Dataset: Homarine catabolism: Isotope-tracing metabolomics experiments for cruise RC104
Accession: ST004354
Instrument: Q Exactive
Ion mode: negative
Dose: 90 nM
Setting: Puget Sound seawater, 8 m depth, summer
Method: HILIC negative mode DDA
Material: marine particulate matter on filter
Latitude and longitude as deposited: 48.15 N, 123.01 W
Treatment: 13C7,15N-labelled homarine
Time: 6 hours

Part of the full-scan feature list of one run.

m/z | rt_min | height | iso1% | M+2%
268.071 | 8.56 | 1.6e4 | - | -
150.030 | 8.56 | 1.3e4 | - | -
161.045 | 8.56 | 1.2e4 | - | -
156.942 | 8.58 | 5.8e4 | - | -
211.279 | 8.58 | 3.8e4 | - | -
235.953 | 8.58 | 2.2e4 | - | -
181.958 | 8.58 | 1.9e4 | - | -
61.003 | 8.58 | 1.7e4 | - | -
129.958 | 8.60 | 1.2e4 | - | -
106.942 | 8.62 | 3.0e4 | - | -
155.999 | 8.62 | 1.8e4 | - | -
141.000 | 8.64 | 7.4e4 | - | -
262.903 | 8.64 | 1.7e4 | - | -
159.067 | 8.67 | 5.0e4 | - | -
98.948 | 8.67 | 3.9e4 | - | -
136.862 | 8.67 | 2.4e4 | - | -
214.933 | 8.67 | 2.1e4 | - | -
174.973 | 8.67 | 2.0e4 | - | -
180.812 | 8.67 | 1.7e4 | - | -
169.097 | 8.67 | 1.7e4 | - | -
165.077 | 8.67 | 1.6e4 | - | -
174.078 | 8.67 | 1.2e4 | - | -
120.055 | 8.69 | 1.1e5 | - | -
145.051 | 8.69 | 1.0e5 | - | -
171.067 | 8.69 | 7.2e4 | - | -
130.040 | 8.69 | 6.5e4 | - | -
95.975 | 8.69 | 4.6e4 | - | -
186.078 | 8.69 | 4.3e4 | - | -
238.948 | 8.69 | 3.3e4 | - | -
134.959 | 8.69 | 2.8e4 | - | -
172.062 | 8.69 | 2.6e4 | - | -
94.992 | 8.69 | 2.2e4 | - | -
190.072 | 8.69 | 2.0e4 | - | -
198.955 | 8.71 | 2.6e4 | - | -
156.938 | 8.71 | 2.0e4 | - | -
173.977 | 8.71 | 1.7e4 | - | -
176.092 | 8.71 | 1.6e4 | - | -
178.814 | 8.73 | 6.0e4 | - | -
172.976 | 8.73 | 5.7e4 | - | -
133.051 | 8.73 | 5.3e4 | - | -
176.816 | 8.73 | 5.1e4 | - | -
142.962 | 8.73 | 3.2e4 | - | -
182.955 | 8.73 | 1.7e4 | - | -
120.019 | 8.73 | 1.6e4 | - | -
123.055 | 8.75 | 7.5e4 | - | -
121.051 | 8.75 | 6.1e4 | - | -
107.024 | 8.75 | 4.2e4 | - | -
93.044 | 8.75 | 3.7e4 | - | -
133.984 | 8.75 | 3.6e4 | - | -
119.060 | 8.75 | 2.1e4 | - | -
161.046 | 8.75 | 1.9e4 | - | -
94.912 | 8.75 | 1.6e4 | - | -
135.066 | 8.75 | 1.5e4 | - | -
137.034 | 8.78 | 5.8e4 | - | -
256.946 | 8.78 | 1.7e4 | - | -
222.911 | 8.78 | 1.5e4 | - | -
141.000 | 8.80 | 7.3e4 | - | -
148.961 | 8.80 | 6.0e4 | - | -
134.981 | 8.80 | 4.2e4 | - | -
172.023 | 8.80 | 1.6e4 | - | -
157.011 | 8.80 | 1.6e4 | - | -
160.948 | 8.80 | 1.3e4 | - | -
336.327 | 8.80 | 1.2e4 | - | -
192.972 | 8.80 | 1.2e4 | - | -
190.974 | 8.82 | 2.8e4 | - | -
121.028 | 8.82 | 2.0e4 | - | -
184.062 | 8.82 | 1.9e4 | - | -
95.060 | 8.82 | 1.5e4 | - | -
61.026 | 8.82 | 1.4e4 | - | -
210.078 | 8.82 | 1.2e4 | - | -
163.895 | 8.87 | 1.1e5 | - | -
160.848 | 8.87 | 3.5e4 | - | -
90.008 | 8.87 | 3.2e4 | - | -
141.965 | 8.87 | 2.5e4 | - | -
188.954 | 8.87 | 2.3e4 | - | -
206.952 | 8.87 | 1.5e4 | - | -
185.082 | 8.87 | 1.3e4 | - | -
212.133 | 8.89 | 3.2e4 | - | -
158.850 | 8.89 | 3.1e4 | - | -
113.034 | 8.89 | 2.1e4 | - | -
94.028 | 8.89 | 1.8e4 | - | -
169.849 | 8.91 | 8.6e4 | - | -
212.874 | 8.91 | 6.1e4 | - | -
211.279 | 8.91 | 5.4e4 | - | -
236.890 | 8.91 | 2.1e4 | - | -
184.007 | 8.91 | 1.6e4 | - | -
183.852 | 8.91 | 1.6e4 | - | -
212.017 | 8.93 | 4.1e4 | - | -
254.882 | 8.93 | 3.0e4 | - | -
106.979 | 8.93 | 1.5e4 | - | -
244.871 | 8.93 | 1.5e4 | - | -
242.873 | 8.93 | 1.5e4 | - | -
136.050 | 8.96 | 9.3e4 | - | -
279.756 | 8.96 | 2.4e4 | - | -
131.035 | 8.98 | 1.0e5 | - | -
148.050 | 8.98 | 1.0e5 | - | -
130.040 | 8.98 | 9.9e4 | - | -
65.013 | 8.98 | 9.8e4 | - | -
68.013 | 8.98 | 9.5e4 | - | -
122.035 | 8.98 | 9.1e4 | - | -
118.040 | 8.98 | 9.1e4 | - | -
150.066 | 8.98 | 8.7e4 | - | -
171.067 | 8.98 | 8.3e4 | - | -
157.051 | 8.98 | 7.9e4 | - | -
133.051 | 8.98 | 7.8e4 | - | -
110.035 | 8.98 | 7.4e4 | - | -
163.062 | 8.98 | 7.2e4 | - | -
111.055 | 8.98 | 7.2e4 | - | -
160.842 | 8.98 | 6.9e4 | - | -
124.050 | 8.98 | 6.2e4 | - | -
138.066 | 8.98 | 5.5e4 | - | -
175.062 | 8.98 | 5.4e4 | - | -
99.019 | 8.98 | 5.2e4 | - | -
162.066 | 8.98 | 5.1e4 | - | -
95.024 | 8.98 | 5.0e4 | - | -
307.677 | 8.98 | 5.0e4 | - | -
108.055 | 8.98 | 4.5e4 | - | -
146.071 | 8.98 | 4.2e4 | - | -
144.056 | 8.98 | 3.9e4 | - | -
177.077 | 8.98 | 3.5e4 | - | -
118.910 | 8.98 | 2.7e4 | - | -
133.039 | 8.98 | 2.5e4 | - | -
96.976 | 9.00 | 7.0e4 | - | -
212.025 | 9.00 | 2.1e4 | - | -
101.034 | 9.02 | 1.9e4 | - | -
300.684 | 9.03 | 4.9e4 | - | -
178.843 | 9.03 | 3.2e4 | - | -
81.104 | 9.03 | 2.7e4 | - | -
330.885 | 9.03 | 2.7e4 | - | -
310.674 | 9.03 | 2.0e4 | - | -
123.667 | 9.03 | 1.5e4 | - | -
115.005 | 9.03 | 1.2e4 | - | -
218.895 | 9.05 | 7.5e4 | - | -
61.115 | 9.05 | 6.2e4 | - | -
61.017 | 9.05 | 5.1e4 | - | -
417.228 | 9.05 | 4.1e4 | - | -
180.841 | 9.05 | 3.8e4 | - | -
202.820 | 9.05 | 3.4e4 | - | -
472.859 | 9.05 | 3.0e4 | - | -
345.878 | 9.05 | 2.4e4 | - | -
123.690 | 9.05 | 1.4e4 | - | -
160.842 | 9.07 | 1.0e5 | - | -
205.900 | 9.07 | 8.8e4 | - | -
455.868 | 9.07 | 6.8e4 | - | -
61.036 | 9.07 | 6.2e4 | - | -
260.740 | 9.07 | 6.1e4 | - | -
470.861 | 9.07 | 5.8e4 | - | -
162.840 | 9.07 | 5.3e4 | - | -
231.934 | 9.07 | 4.0e4 | - | -
343.880 | 9.07 | 3.0e4 | - | -
468.863 | 9.07 | 2.9e4 | - | -
235.930 | 9.07 | 2.6e4 | - | -
304.728 | 9.07 | 2.4e4 | - | -
302.731 | 9.07 | 2.4e4 | - | -
198.798 | 9.07 | 1.4e4 | - | -
158.844 | 9.09 | 6.6e4 | - | -
207.898 | 9.09 | 5.3e4 | - | -
393.664 | 9.09 | 4.9e4 | - | -
220.893 | 9.09 | 3.8e4 | - | -
90.932 | 9.09 | 3.8e4 | - | -
258.813 | 9.09 | 2.8e4 | - | -
240.815 | 9.09 | 2.7e4 | - | -
94.992 | 9.09 | 2.5e4 | - | -
461.862 | 9.09 | 1.8e4 | - | -
453.870 | 9.09 | 1.7e4 | - | -
457.866 | 9.12 | 1.1e5 | - | -
208.110 | 9.12 | 9.7e4 | - | -
459.864 | 9.12 | 6.7e4 | - | -
245.808 | 9.12 | 4.8e4 | - | -
387.670 | 9.12 | 3.9e4 | - | -
379.600 | 9.12 | 3.8e4 | - | -
332.882 | 9.12 | 3.3e4 | - | -
144.920 | 9.12 | 2.5e4 | - | -
391.666 | 9.14 | 1.2e5 | - | -
203.902 | 9.14 | 4.7e4 | - | -
78.905 | 9.14 | 2.4e4 | - | -
61.020 | 9.14 | 2.0e4 | - | -
260.811 | 9.14 | 1.8e4 | - | -
91.021 | 9.16 | 5.9e4 | - | -
371.608 | 9.16 | 4.7e4 | - | -
212.123 | 9.16 | 2.1e4 | - | -
243.809 | 9.16 | 2.0e4 | - | -
148.050 | 9.18 | 8.0e4 | - | -
65.013 | 9.18 | 7.5e4 | - | -
122.035 | 9.18 | 5.9e4 | - | -
65.997 | 9.18 | 4.5e4 | - | -
136.908 | 9.18 | 4.3e4 | - | -
125.034 | 9.18 | 4.1e4 | - | -
108.019 | 9.18 | 3.8e4 | - | -
66.008 | 9.18 | 3.4e4 | - | -
61.036 | 9.18 | 2.9e4 | - | -
198.824 | 9.18 | 2.9e4 | - | -
108.055 | 9.18 | 2.6e4 | - | -
149.046 | 9.18 | 2.4e4 | - | -
80.728 | 9.18 | 2.3e4 | - | -
81.104 | 9.18 | 2.2e4 | - | -
290.695 | 9.18 | 1.8e4 | - | -
119.024 | 9.18 | 1.6e4 | - | -
299.685 | 9.21 | 1.1e5 | - | -
123.055 | 9.21 | 7.4e4 | - | -
